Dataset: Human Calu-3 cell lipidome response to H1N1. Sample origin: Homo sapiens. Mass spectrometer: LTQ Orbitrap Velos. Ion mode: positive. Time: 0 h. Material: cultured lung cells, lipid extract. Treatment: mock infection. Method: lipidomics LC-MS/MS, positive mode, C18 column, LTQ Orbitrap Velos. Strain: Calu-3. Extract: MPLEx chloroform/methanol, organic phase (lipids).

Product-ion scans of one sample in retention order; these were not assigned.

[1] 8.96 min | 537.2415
m/z	relative abundance
138.9908	7.16
147.0783	100.00
149.0426	64.70
150.0414	12.50
164.0595	5.75
167.0531	12.03
184.0692	12.61
221.0823	9.66
222.0824	5.51
223.0616	6.23
225.0380	10.49
226.0406	6.09
227.9215	17.58
229.9203	13.39
239.0923	7.00
267.9634	6.29
281.0468	41.26
282.0482	54.30
283.0487	20.03
299.0576	57.08
300.0578	70.26
342.0111	10.86
344.9715	17.93
345.9722	27.78
359.0207	6.09
359.1510	10.58
360.0207	6.10
369.1772	8.87
405.7957	6.20
407.7841	12.33
409.7799	7.34
415.0299	9.20
416.0312	17.47
423.1285	7.37
470.4779	5.74
479.1904	17.32

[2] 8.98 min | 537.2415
m/z	relative abundance
267.8300	2.20
281.1206	9.62
282.0785	9.30
395.4675	2.08
403.1685	26.83
430.1491	2.44
474.9935	3.19
477.2580	5.13
478.3519	2.72
479.2313	68.51
492.9368	5.60
503.2610	2.49
504.1754	33.74
506.4726	3.36
507.7396	2.13
518.5579	6.26
519.3013	20.76
520.1461	100.00

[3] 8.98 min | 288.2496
m/z	relative abundance
106.0849	100.00
177.0651	2.92
178.0684	10.20
227.1971	30.25
265.9373	3.75
270.2393	3.75
288.2489	50.24

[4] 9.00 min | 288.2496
m/z	relative abundance
106.0462	100.00
178.0607	2.30
214.2326	2.99
226.2135	6.85
227.2045	45.04
245.1107	2.24
253.1517	5.13
270.2075	35.45
271.0987	11.04

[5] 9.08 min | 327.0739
m/z	relative abundance
89.0478	2.03
105.0533	100.00
123.0262	2.17
133.0431	3.92
174.9709	7.50
197.0947	3.67
205.0131	49.44
207.0637	16.41
219.1497	2.40
223.0742	63.18
227.2341	2.23
231.0494	2.90
248.9865	5.17
250.8781	84.67
253.1775	9.23
255.2111	2.30
267.1515	19.80
281.0827	7.22
291.1945	4.55
295.3503	3.97
299.1879	8.07
308.1405	2.19
309.1058	49.83
309.9261	6.74

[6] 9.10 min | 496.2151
m/z	relative abundance
99.9807	4.31
103.0379	8.89
104.1058	15.37
127.0138	30.76
146.9440	5.26
160.0573	7.14
166.8419	5.30
179.0444	13.68
181.0233	100.00
182.0268	26.81
195.0383	15.15
196.0436	6.18
209.0543	9.75
211.0693	8.65
227.0439	13.72
227.1594	5.66
228.0470	8.04
258.0583	7.70
283.1063	8.58
284.1096	20.29
289.8985	4.86
313.1142	17.64
314.1186	78.08
336.0190	18.98
347.1000	5.43
364.0156	24.66
370.1806	86.87
439.1277	6.68
440.1258	55.37

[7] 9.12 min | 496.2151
m/z	relative abundance
194.9563	2.44
210.9212	2.44
297.1681	2.48
311.2637	5.07
314.1284	5.62
364.1241	4.82
370.0686	19.38
376.0560	3.18
388.3635	3.26
395.4054	2.68
409.0172	2.66
411.7762	4.80
424.0616	2.66
425.1723	4.66
434.6525	5.03
435.2527	2.74
436.0593	12.99
438.0931	8.09
439.1407	28.15
440.1409	99.46
441.2097	3.65
448.9445	2.96
450.1761	3.70
451.8745	7.86
452.9058	3.74
461.4246	5.19
464.8033	2.87
466.1760	5.71
468.4041	2.59
469.1280	6.48
474.0845	2.55
478.2531	22.49
479.3082	100.00
480.3530	4.05
487.8483	6.80
489.0818	2.94

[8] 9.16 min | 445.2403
m/z	relative abundance
105.0322	7.68
126.9397	5.80
131.0839	6.64
170.1051	6.75
175.2083	5.96
179.0325	17.91
206.0416	6.93
267.9637	8.13
316.8539	37.72
325.1548	22.34
331.9249	5.75
341.0137	12.12
356.8961	53.22
359.0232	18.08
405.7850	100.00
415.7788	15.14

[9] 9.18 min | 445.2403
m/z	relative abundance
149.0061	8.33
195.0782	16.32
239.0098	10.05
242.2560	8.03
285.1648	7.78
297.1110	8.59
298.9115	8.31
307.2093	20.07
313.0861	11.15
315.0971	7.10
323.0299	15.69
325.1770	40.26
349.3171	9.87
357.1879	20.62
358.1958	8.18
359.3888	11.94
360.0392	12.45
365.2262	15.99
367.7035	8.10
371.2579	20.96
376.7641	8.09
381.3659	22.01
385.0473	12.32
400.0806	12.82
401.4165	25.78
403.0411	13.21
404.2722	22.75
409.1134	11.85
410.1047	12.63
414.0679	18.07
417.1951	11.60
427.2326	100.00
428.1414	30.71
429.1035	91.80
435.6852	18.08
436.8023	62.94

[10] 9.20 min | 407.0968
m/z	relative abundance
322.2339	2.41
344.1037	2.78
347.1774	6.89
349.2200	3.20
351.1203	100.00
352.0865	10.22
362.9657	6.52
372.0302	2.17
375.3519	4.19
389.1298	21.33
390.0629	2.59

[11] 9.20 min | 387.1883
m/z	relative abundance
175.0128	12.38
231.0746	7.95
275.0637	9.56
331.1255	100.00
387.1873	10.69

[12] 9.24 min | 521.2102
m/z	relative abundance
219.2017	3.53
253.0192	3.24
299.1126	3.96
335.0859	3.72
349.1054	2.40
357.0944	3.49
363.2862	2.45
369.2167	6.93
395.1436	13.64
401.1608	3.44
417.1538	2.76
423.1628	3.35
425.0313	3.87
433.1883	2.42
445.7077	6.82
448.1456	4.91
454.6793	6.13
460.5640	4.77
461.3127	17.13
462.4783	6.53
463.2563	18.65
465.1565	17.54
476.1869	5.07
477.2291	6.33
478.0899	3.36
480.0524	3.72
485.1042	5.54
486.3903	23.41
489.3260	4.85
490.6904	3.80
493.2907	4.44
503.1773	53.12
504.3694	100.00
505.2046	5.76
506.2058	2.39
507.9232	3.89

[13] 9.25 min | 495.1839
m/z	relative abundance
127.0137	17.43
147.1148	3.76
175.0129	4.93
179.0442	15.78
181.0234	55.52
195.0388	15.64
209.0542	8.51
211.0697	5.27
227.0432	11.31
231.0747	2.37
239.0432	3.45
257.0532	5.55
283.1054	23.55
313.1154	73.34
339.1683	2.02
369.1772	100.00
383.0601	6.45
439.1219	85.79
495.1831	44.46

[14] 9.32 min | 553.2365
m/z	relative abundance
406.2385	2.13
407.4412	2.41
415.4311	2.54
421.1279	2.39
468.2476	4.06
469.0553	2.48
474.0267	2.09
479.2876	3.33
480.2130	6.23
480.8630	2.38
482.3953	4.99
490.0463	3.17
493.0594	10.25
494.1985	5.06
495.2231	100.00
497.1305	2.53
501.0367	2.52
509.1855	4.94
509.9947	2.08
517.3342	2.44
526.0148	3.27
535.2363	23.85
536.2358	10.91
544.3263	6.52
545.3373	5.09

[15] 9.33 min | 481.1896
m/z	relative abundance
111.0192	4.02
163.0496	5.91
164.0530	2.96
175.0128	1.56
179.0445	5.89
180.0471	2.45
181.0235	11.70
182.0265	5.55
183.0273	4.37
193.0596	5.48
194.0631	2.85
195.0635	1.51
227.0431	1.38
283.1065	3.34
284.1092	5.41
285.1108	4.39
313.1151	8.67
314.1196	13.44
315.1211	13.79
341.1731	1.38
369.0691	2.12
369.1776	11.52
370.1810	27.76
371.1836	49.29
423.1269	5.92
424.1303	36.91
425.1331	61.28
481.1944	100.00

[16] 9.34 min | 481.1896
m/z	relative abundance
370.2397	18.08
371.2520	6.87
421.0939	2.05
423.1096	15.54
424.1301	81.25
425.1171	57.28
463.2032	9.92
464.1853	100.00
465.0847	2.13

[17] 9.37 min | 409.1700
m/z	relative abundance
105.0741	0.72
127.0690	0.79
209.0965	1.43
210.8756	1.25
223.9876	0.92
239.1632	1.16
259.0088	0.74
280.1027	1.30
289.0148	2.43
309.2993	1.45
311.1158	1.08
313.0578	0.86
331.1886	7.36
335.1699	0.72
345.4199	0.87
346.1484	0.89
346.8275	0.81
348.9885	6.10
351.2198	2.51
352.1272	3.97
353.1136	7.63
354.1976	0.88
359.3801	0.93
362.8957	1.37
365.0153	2.72
373.1199	3.54
374.4612	1.06
375.3616	2.23
377.1026	10.82
379.3335	2.64
382.1194	1.47
390.3954	3.72
391.1905	16.56
392.2140	6.14
400.2700	3.18
409.1690	100.00

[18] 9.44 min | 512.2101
m/z	relative abundance
104.1057	26.98
106.8816	3.48
107.0972	3.18
119.8459	3.58
175.0305	3.74
184.0706	100.00
232.1314	4.14
494.3186	6.93
495.0221	3.76

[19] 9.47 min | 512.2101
m/z	relative abundance
126.0661	3.69
184.1168	18.46
200.0494	2.29
275.9829	3.10
301.2849	3.55
343.1217	2.42
356.1180	2.28
375.2766	2.61
392.3000	3.84
392.9810	3.30
402.2373	2.33
407.4688	7.65
413.3925	4.41
425.2632	5.10
427.2117	5.19
439.7209	2.75
449.2044	9.10
449.9230	6.73
450.9044	2.68
452.2311	13.70
453.1911	4.39
454.2637	7.30
455.8022	2.19
467.2570	9.67
468.1245	13.37
469.1568	4.35
476.3603	10.50
477.2462	4.46
480.2659	6.27
483.9904	2.57
485.1906	3.75
489.8714	4.57
494.3289	56.35
495.3049	100.00
502.4914	3.03
503.2905	3.87

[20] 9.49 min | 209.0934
m/z	relative abundance
83.0811	2.68
107.0081	2.84
123.1060	2.94
125.1481	5.32
130.1257	2.72
131.1590	14.64
135.1042	3.34
137.1029	4.20
139.1842	8.08
147.1937	3.51
149.0995	7.70
151.0993	9.31
153.1489	16.06
159.1704	3.03
163.0183	19.21
167.0794	20.12
168.0554	10.81
191.1421	100.00

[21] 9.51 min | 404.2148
m/z	relative abundance
183.1720	8.34
185.1643	5.30
205.0639	15.21
226.0975	7.04
229.8470	4.02
230.9391	5.17
239.1077	21.12
240.9926	3.85
251.1493	10.11
256.1256	5.45
269.1378	9.59
281.0081	9.18
283.0253	6.91
287.1030	7.77
318.8704	9.39
321.9349	5.77
323.2632	3.22
324.2803	3.76
327.9109	5.01
341.2033	14.88
343.9900	36.57
344.9851	12.73
351.3211	8.50
357.2816	4.02
358.0837	9.88
359.2057	6.15
359.8429	8.40
362.8190	7.45
364.1092	9.61
369.2924	13.84
372.1009	3.86
373.4371	5.32
374.2819	5.36
377.2571	3.18
386.0565	61.62
387.2935	100.00

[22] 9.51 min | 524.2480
m/z	relative abundance
184.0707	3.02
313.1155	4.99
369.1770	17.99
423.1270	30.71
479.1886	100.00

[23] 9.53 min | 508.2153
m/z	relative abundance
104.1052	6.45
106.8851	5.35
122.0788	6.36
136.0595	33.94
175.2196	6.54
213.0000	5.73
228.8665	4.92
284.8284	5.15
346.8956	5.41
351.0349	33.96
381.4210	5.96
407.0956	100.00
411.7951	5.43
420.0156	5.64
463.1595	17.03
493.0075	5.97
502.8676	6.24

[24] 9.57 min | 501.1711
m/z	relative abundance
194.1850	5.00
195.2047	5.10
217.1141	3.68
311.1888	8.90
339.2933	5.06
353.3622	7.46
355.1916	6.59
357.1052	7.71
360.4143	9.73
363.4011	4.60
366.2768	3.58
367.2723	4.89
369.2237	7.18
381.1746	4.81
388.1730	13.33
391.4531	5.02
397.3102	8.69
403.3543	8.25
409.3755	5.50
416.9820	4.20
419.4529	4.09
427.2048	6.02
440.3283	22.47
441.0398	32.93
442.2376	16.23
443.1362	9.70
444.2736	13.04
445.0977	6.51
457.1848	19.39
458.0638	10.15
465.6515	9.93
471.5275	7.93
479.8473	24.68
483.2050	100.00
484.3260	55.28
492.8584	24.12

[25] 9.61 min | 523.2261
m/z	relative abundance
221.0817	2.32
229.2785	2.46
251.1877	3.27
295.2542	3.63
331.2093	2.22
397.1485	2.36
407.4675	5.49
423.3145	5.31
425.2576	3.38
427.5159	2.10
433.3051	2.36
434.6643	2.11
435.3596	3.54
437.1797	2.17
438.2447	3.91
451.3429	2.10
460.9712	3.71
462.4242	2.21
463.1614	95.31
464.1680	6.30
465.2772	67.68
467.1716	3.92
475.9577	2.96
477.3259	3.57
479.1732	24.46
480.4020	5.15
485.1813	6.61
487.0843	5.98
488.1884	2.42
492.9229	7.71
501.3375	4.49
504.4305	17.74
505.2498	100.00
506.5003	8.45
514.3950	11.93

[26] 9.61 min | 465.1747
m/z	relative abundance
117.0084	7.34
147.0184	2.88
175.0128	4.12
179.0442	2.51
181.0233	5.48
231.0746	3.68
275.0042	2.65
275.0636	2.67
276.0076	3.13
277.0080	3.93
283.1054	2.74
313.1153	5.24
321.0240	7.82
331.1257	100.00
347.0764	2.25
353.0394	4.51
369.1772	14.55
377.0862	40.58
387.1876	49.73
408.0991	4.42
409.1045	20.01
433.1478	83.35
447.1624	4.87
465.1697	14.01

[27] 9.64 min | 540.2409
m/z	relative abundance
179.0442	2.50
181.0232	3.67
195.0390	3.46
283.1054	3.63
313.1152	11.45
369.1772	31.57
383.0602	2.05
439.1219	52.25
495.1832	100.00

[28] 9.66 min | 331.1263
m/z	relative abundance
98.9830	1.79
101.0585	6.84
175.0130	65.19
181.0236	1.96
211.1275	3.24
227.0436	4.68
231.0749	19.98
275.0643	18.58
331.1261	100.00

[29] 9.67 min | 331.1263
m/z	relative abundance
101.1368	2.29
174.9862	45.87
176.9097	2.20
181.0057	8.05
203.1183	2.93
211.1706	16.71
227.0312	10.03
231.1237	35.28
239.1802	4.11
252.8826	23.11
255.0612	11.96
271.1947	4.51
272.1732	2.28
275.0234	100.00
283.0959	3.99
287.0757	2.06
313.1171	18.42
314.1818	11.76

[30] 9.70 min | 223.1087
m/z	relative abundance
81.0790	4.66
105.0774	41.11
105.8756	4.86
113.0226	2.02
116.9684	3.08
123.1250	6.51
127.0543	3.09
133.9521	4.38
145.1617	49.34
147.0351	3.88
151.0360	8.11
152.0304	8.35
153.0226	5.76
161.0856	3.05
177.0678	45.09
181.2320	3.95
181.9540	15.95
187.0979	3.94
205.1806	100.00
206.1353	5.80
207.0775	78.42
208.1262	10.30
209.0636	5.10
